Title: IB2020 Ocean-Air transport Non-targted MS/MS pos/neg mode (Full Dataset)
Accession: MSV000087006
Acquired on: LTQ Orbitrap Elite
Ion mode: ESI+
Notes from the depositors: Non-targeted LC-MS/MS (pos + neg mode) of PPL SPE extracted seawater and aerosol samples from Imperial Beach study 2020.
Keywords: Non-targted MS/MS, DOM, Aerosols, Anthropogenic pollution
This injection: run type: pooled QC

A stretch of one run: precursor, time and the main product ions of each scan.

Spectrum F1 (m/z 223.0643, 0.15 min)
strong (>30%): 223.061
medium (5-30%): 56.044 62.069 82.042 112.967 124.882 174.998 177.127 205.084

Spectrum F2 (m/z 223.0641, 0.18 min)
strong (>30%): 223.062
medium (5-30%): 67.057 93.998 101.101 105.907 108.855 178.800 195.243

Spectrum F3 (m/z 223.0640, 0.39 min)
strong (>30%): 223.062
medium (5-30%): 105.084 205.084

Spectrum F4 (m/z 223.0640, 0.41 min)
strong (>30%): 223.062
medium (5-30%): 57.075 63.087 65.034 95.886 185.886 205.139 219.215

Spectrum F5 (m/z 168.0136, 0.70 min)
strong (>30%): 130.981 144.997
medium (5-30%): 116.966 168.013
weak (<5%): 142.981 153.997

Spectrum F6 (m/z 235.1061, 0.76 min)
strong (>30%): 151.038 235.105
medium (5-30%): 111.053
weak (<5%): 95.021 95.918 145.975 161.132 175.074 175.111 177.089 179.107 189.127 207.053 217.085 217.121 217.159

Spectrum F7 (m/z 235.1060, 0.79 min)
strong (>30%): 151.039 235.105
medium (5-30%): 111.053
weak (<5%): 54.076 89.021 119.084 161.132 165.090 175.075 175.111 177.090 177.875 179.105 189.090 193.122 206.101 207.054 217.085 217.121 217.158

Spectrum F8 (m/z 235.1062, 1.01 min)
strong (>30%): 151.039 235.104
medium (5-30%): 111.053
weak (<5%): 56.058 124.004 133.102 147.079 151.075 157.125 175.024 189.089 189.127 191.242 193.121 197.882 207.052 217.084 217.121 217.156 228.778

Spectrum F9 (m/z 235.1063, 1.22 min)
strong (>30%): 151.039 235.107
medium (5-30%): 111.053
weak (<5%): 133.101 161.096 175.075 179.106 189.091 193.122 207.053 217.086 217.122 217.160

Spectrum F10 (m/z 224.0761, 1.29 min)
strong (>30%): 156.997 199.044
medium (5-30%): 116.966 139.981 142.982 155.974 159.012 177.955 185.028 197.028 200.972 201.059
weak (<5%): 81.966 82.926 89.908 91.014 153.959 158.975 160.976 182.028 194.242

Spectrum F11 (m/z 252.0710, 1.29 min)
strong (>30%): 144.960
medium (5-30%): 59.056 63.963 72.010 82.028 95.119 116.966 119.883 128.070 134.166 167.804 187.008 228.915 246.924

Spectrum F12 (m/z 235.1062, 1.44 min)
strong (>30%): 151.038 235.107
medium (5-30%): 111.053
weak (<5%): 175.075 179.109 189.091 207.054 217.087 217.123

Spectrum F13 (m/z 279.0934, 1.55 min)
strong (>30%): 279.093
weak (<5%): 70.074 71.912 80.948 88.934 92.045 135.818 141.096 145.879 146.982 177.818 219.058 221.246 251.021 273.922

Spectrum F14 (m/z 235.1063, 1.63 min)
strong (>30%): 151.038 235.106
medium (5-30%): 111.053
weak (<5%): 134.832 165.089 175.112 179.106 189.090 189.125 193.121 207.052 217.084 217.121

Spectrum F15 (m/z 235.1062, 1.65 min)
strong (>30%): 151.039 235.107
medium (5-30%): 111.053
weak (<5%): 109.064 119.026 123.080 175.112 189.128 193.123 207.055 207.102 217.086 217.123 217.159

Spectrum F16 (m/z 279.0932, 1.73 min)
strong (>30%): 279.093
weak (<5%): 60.029 86.876 87.095 89.103 126.161 143.827 149.023 199.854 241.082 261.146

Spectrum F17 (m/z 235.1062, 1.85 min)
strong (>30%): 151.038 235.107
medium (5-30%): 111.053
weak (<5%): 84.006 175.076 175.112 176.981 189.126 193.087 207.053 217.085 217.123 217.158

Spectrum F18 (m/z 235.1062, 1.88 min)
strong (>30%): 151.038 235.106
medium (5-30%): 111.053
weak (<5%): 53.935 127.125 135.897 179.107 189.127 207.054 217.086 217.123 217.159 224.212 231.075

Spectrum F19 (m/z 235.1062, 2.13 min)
strong (>30%): 151.038 235.106
medium (5-30%): 111.053
weak (<5%): 86.896 117.961 123.080 159.912 175.074 179.106 183.929 189.090 207.055 217.085 217.102 217.122

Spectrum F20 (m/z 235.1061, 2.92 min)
strong (>30%): 151.038 235.106
medium (5-30%): 111.053
weak (<5%): 52.953 81.024 116.007 175.112 177.090 177.107 179.106 185.030 193.122 207.053 217.085 217.121

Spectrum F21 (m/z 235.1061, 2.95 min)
strong (>30%): 151.038 235.106
medium (5-30%): 111.053
weak (<5%): 50.017 55.931 68.057 119.891 121.923 175.111 179.105 194.802 204.131 207.053 215.784 217.084 217.119

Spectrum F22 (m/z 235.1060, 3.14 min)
strong (>30%): 151.038 235.107
medium (5-30%): 111.053
weak (<5%): 63.914 65.971 73.025 81.069 99.044 123.157 147.132 158.940 175.110 180.923 185.048 207.053 230.242

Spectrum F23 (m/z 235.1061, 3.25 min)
strong (>30%): 151.039 235.107
medium (5-30%): 111.053
weak (<5%): 127.113 127.124 137.818 143.152 177.090 217.023 217.085 217.122

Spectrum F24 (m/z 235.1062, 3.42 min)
strong (>30%): 111.053 151.039 235.107
weak (<5%): 179.105 193.120 207.053 217.121

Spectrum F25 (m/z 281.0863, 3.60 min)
strong (>30%): 124.086 206.038 281.086
medium (5-30%): 108.044 158.006 176.017 205.046
weak (<5%): 125.090 156.011 157.014 204.043 213.113

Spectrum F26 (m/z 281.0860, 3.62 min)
strong (>30%): 124.086 206.038 281.086
medium (5-30%): 108.044 158.006 176.017 205.046 213.113
weak (<5%): 92.049 125.090 156.011 157.014 204.043

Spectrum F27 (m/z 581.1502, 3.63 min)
strong (>30%): 301.072 302.075 303.067
medium (5-30%): 199.062 356.694 524.970 526.930
weak (<5%): 78.086 84.068 111.920 166.005 215.846 330.665 494.384 529.599

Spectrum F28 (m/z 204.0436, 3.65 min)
strong (>30%): 79.052 97.105 190.942 191.834 204.043
medium (5-30%): 80.946

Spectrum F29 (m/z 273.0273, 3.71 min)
strong (>30%): 156.011 158.006 273.027
medium (5-30%): 108.044 116.027 118.023 157.015
weak (<5%): 174.022 179.969

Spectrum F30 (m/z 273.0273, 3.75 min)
strong (>30%): 156.011 158.006
medium (5-30%): 108.044 157.014 273.027
weak (<5%): 68.049 116.027

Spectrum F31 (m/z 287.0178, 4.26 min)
strong (>30%): 156.011
medium (5-30%): 108.044 157.015 158.006 287.017
weak (<5%): 132.013

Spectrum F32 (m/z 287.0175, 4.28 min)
strong (>30%): 156.011
medium (5-30%): 108.044 158.006 287.017
weak (<5%): 132.013 157.015

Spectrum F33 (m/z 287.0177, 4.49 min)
strong (>30%): 156.011
medium (5-30%): 108.044 158.006 287.017
weak (<5%): 132.013 177.067

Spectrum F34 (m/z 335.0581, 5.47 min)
strong (>30%): 335.059
weak (<5%): 67.902 87.081 87.872 100.869 103.011 141.069 145.084 176.021 185.023 225.099 274.832 287.113

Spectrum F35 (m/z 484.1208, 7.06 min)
strong (>30%): 323.138 484.119
medium (5-30%): 202.122 292.156 295.146 307.143
weak (<5%): 54.941 131.987 150.029 152.055 279.792 323.111 324.148 426.234 436.905

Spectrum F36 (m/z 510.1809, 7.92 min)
strong (>30%): 292.156 323.138 510.179
medium (5-30%): 202.122 293.163 307.141 324.145
weak (<5%): 83.083 86.058 93.121 106.922 109.911 154.110 207.804 300.032 311.803 338.266 355.195 371.874 434.852 465.484

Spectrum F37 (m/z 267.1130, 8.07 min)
strong (>30%): 267.114
medium (5-30%): 52.080 109.951 111.044 112.981 167.030 231.138 249.184 263.177

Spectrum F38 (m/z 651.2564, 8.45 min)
strong (>30%): 336.120 337.123 338.125

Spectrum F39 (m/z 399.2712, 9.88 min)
strong (>30%): 399.268
medium (5-30%): 199.071 296.293
weak (<5%): 52.008 52.012 57.070 67.070 85.932 101.095 108.036 110.988 134.107 143.010 208.899 220.889 275.077 308.347

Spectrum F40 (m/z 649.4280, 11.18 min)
strong (>30%): 649.430
medium (5-30%): 181.082 197.077 393.186 461.318 475.337 477.312 489.348 491.330 519.357
weak (<5%): 195.099 200.915 211.093 225.108 227.126 379.168 386.924 439.336 453.352 467.369 505.343 565.432

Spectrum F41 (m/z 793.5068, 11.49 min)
strong (>30%): 793.504
medium (5-30%): 313.235 481.275 535.321
weak (<5%): 179.898 182.844 209.031 226.154 226.804 264.033 312.296 366.099 375.317 414.932 482.277 496.036 509.942 536.325 555.169 569.432 681.383 737.381

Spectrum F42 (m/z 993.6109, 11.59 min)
strong (>30%): 993.608
medium (5-30%): 313.237 481.274 535.320 681.378 735.414
weak (<5%): 120.019 156.104 189.811 201.111 401.212 419.774 453.192 468.929 612.746 701.353 705.116 751.553 817.376 881.463 916.312 984.190

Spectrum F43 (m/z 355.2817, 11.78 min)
strong (>30%): 355.280
medium (5-30%): 91.057 268.977 285.009 303.019
weak (<5%): 73.047 109.067 114.073 142.938 286.987 303.375

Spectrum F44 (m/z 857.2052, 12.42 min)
strong (>30%): 857.201
weak (<5%): 53.907 54.968 59.926 95.133 118.102 172.810 186.132 331.850 367.932 526.846

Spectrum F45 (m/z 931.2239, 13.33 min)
strong (>30%): 931.219
weak (<5%): 90.070 152.019 174.216 196.785 282.058 300.775 311.290 321.242 337.071 357.263 376.409 393.691 418.914 427.761 522.827 523.041 546.018 661.787 662.849 707.435

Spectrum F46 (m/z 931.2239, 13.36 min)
strong (>30%): 931.222
weak (<5%): 55.039 96.909 184.079 244.896 367.920 453.284 475.469 520.761 564.992 582.353 783.683 794.413

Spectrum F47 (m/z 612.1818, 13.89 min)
strong (>30%): 91.057 239.094 299.061 301.058 355.069 356.069 357.067
medium (5-30%): 149.045 167.055 221.083 240.095 241.091 285.009 286.009 287.008 300.061 303.019 305.018 373.079 375.077 417.032 420.992

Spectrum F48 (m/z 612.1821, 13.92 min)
strong (>30%): 91.057 167.055 239.094 299.060 355.068 356.069 357.066
medium (5-30%): 149.044 221.083 240.095 241.091 285.008 286.008 287.008 300.061 301.058 303.020 305.017 373.078 375.077 417.033 420.991

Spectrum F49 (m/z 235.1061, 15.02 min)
strong (>30%): 111.053 151.039 235.106
weak (<5%): 147.117 179.106 189.091 193.123 217.122
